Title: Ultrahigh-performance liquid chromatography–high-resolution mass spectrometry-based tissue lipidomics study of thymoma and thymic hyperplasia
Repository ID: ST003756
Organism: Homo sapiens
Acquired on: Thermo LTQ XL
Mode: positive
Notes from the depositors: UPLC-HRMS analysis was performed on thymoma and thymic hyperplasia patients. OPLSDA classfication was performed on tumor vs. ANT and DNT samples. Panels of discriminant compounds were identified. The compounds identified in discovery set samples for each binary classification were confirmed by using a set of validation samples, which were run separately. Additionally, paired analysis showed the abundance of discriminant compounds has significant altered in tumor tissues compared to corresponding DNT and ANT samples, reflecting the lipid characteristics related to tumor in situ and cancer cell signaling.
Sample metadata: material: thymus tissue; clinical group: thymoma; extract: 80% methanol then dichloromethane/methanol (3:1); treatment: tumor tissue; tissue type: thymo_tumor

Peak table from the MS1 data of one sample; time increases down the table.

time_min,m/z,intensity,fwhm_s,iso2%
12.80,768.549,2.6e4,22,9
12.81,746.597,2.6e4,20,-
12.81,746.603,2.3e4,8,-
12.81,746.532,1.7e4,10,-
12.81,798.588,1.5e4,16,-
12.81,545.538,1.3e4,64,-
12.86,121.122,1.2e5,8,-
12.86,264.268,1.6e4,18,-
12.90,118.086,7.3e4,17,-
12.90,521.539,4.3e4,18,-
12.91,808.663,1.8e4,18,-
12.91,624.554,1.4e4,18,-
12.91,605.518,1.1e4,10,-
12.93,581.597,1.2e5,22,-
12.95,240.268,9.6e4,42,-
12.98,812.614,4.3e4,20,-
13.00,824.651,7.1e4,20,-
13.03,302.305,1.1e4,123,-
13.05,900.681,1.4e4,18,-
13.09,530.528,1.2e5,35,3
13.10,177.033,1.0e5,34,-
13.14,866.661,6.1e4,25,12
13.14,266.284,5.2e4,35,-
13.14,547.554,1.8e4,29,-
13.16,549.570,1.3e4,23,-
13.17,608.616,1.1e5,48,-
13.23,798.598,2.2e4,25,-
13.23,609.618,1.1e4,42,-
13.24,813.681,2.8e4,24,-
13.24,519.523,2.5e4,60,-
13.28,117.138,2.1e4,66,-
13.32,121.122,1.1e5,10,-
13.32,113.107,7.5e4,29,-
13.32,831.693,7.5e4,21,11
13.32,171.149,3.6e4,123,-
13.33,780.588,5.7e4,17,9
13.33,646.575,3.3e4,29,-
13.33,100.111,1.7e4,58,-
13.33,116.106,1.3e4,64,-
13.35,802.630,7.8e4,30,-
13.35,184.180,1.2e4,59,-
13.37,118.086,7.7e4,13,-
13.37,648.590,1.8e4,23,-
13.39,742.632,1.4e4,30,-
13.42,786.251,7.0e4,16,33
13.42,250.956,3.9e4,62,-
13.44,803.632,3.1e4,31,-
13.44,774.653,1.7e4,10,-
13.51,113.107,7.6e4,48,-
13.51,674.606,3.9e4,27,-
13.53,115.122,5.3e4,102,-
13.53,111.091,4.9e4,121,-
13.53,773.651,4.8e4,28,-
13.53,103.130,1.9e4,53,-
13.55,121.122,1.1e5,15,-
13.55,145.169,6.9e4,90,-
13.55,130.158,1.7e4,56,-
13.57,104.106,2.1e4,62,-
13.57,139.122,2.0e4,62,-
13.57,125.107,1.9e4,60,-
13.58,675.609,1.6e4,30,-
13.60,529.515,3.9e4,76,-
13.60,116.143,3.8e4,101,-
13.60,324.216,2.0e4,54,-
13.67,659.643,2.8e4,22,-
13.69,825.680,1.7e4,26,-
13.73,614.570,4.6e4,12,-
13.73,530.345,1.6e4,113,-
13.78,615.573,1.5e4,13,-
13.80,830.680,2.0e4,18,-
13.81,852.671,1.6e4,17,-
13.83,818.587,2.4e4,52,-
13.85,829.676,4.3e4,17,-
13.85,662.594,3.7e4,10,-
13.85,776.640,2.0e4,26,-
13.86,714.601,3.5e4,16,-
13.86,668.528,1.7e4,14,-
13.86,844.602,1.7e4,32,-
13.88,1181.059,2.0e4,12,-
13.90,683.498,2.0e4,12,-
13.90,612.531,1.3e4,10,-
13.91,775.639,9.4e4,22,-
13.91,800.651,6.6e4,22,-
13.91,717.620,5.5e4,13,-
13.91,667.525,4.7e4,13,-
13.91,662.551,2.4e4,11,-
13.91,665.490,2.3e4,16,-
13.93,554.528,2.9e4,34,-
13.93,662.600,2.3e4,10,-
13.93,762.598,1.9e4,14,16
13.93,812.613,1.7e4,15,-
13.93,577.512,1.6e4,11,-
13.95,824.651,9.4e4,14,-
13.95,617.510,6.6e4,11,8
13.95,824.613,2.4e4,22,-
13.95,633.484,1.9e4,13,-
13.95,791.560,1.4e4,24,-
13.96,603.531,1.1e4,10,-
13.99,384.346,6.1e4,30,-
13.99,902.696,1.1e4,20,-
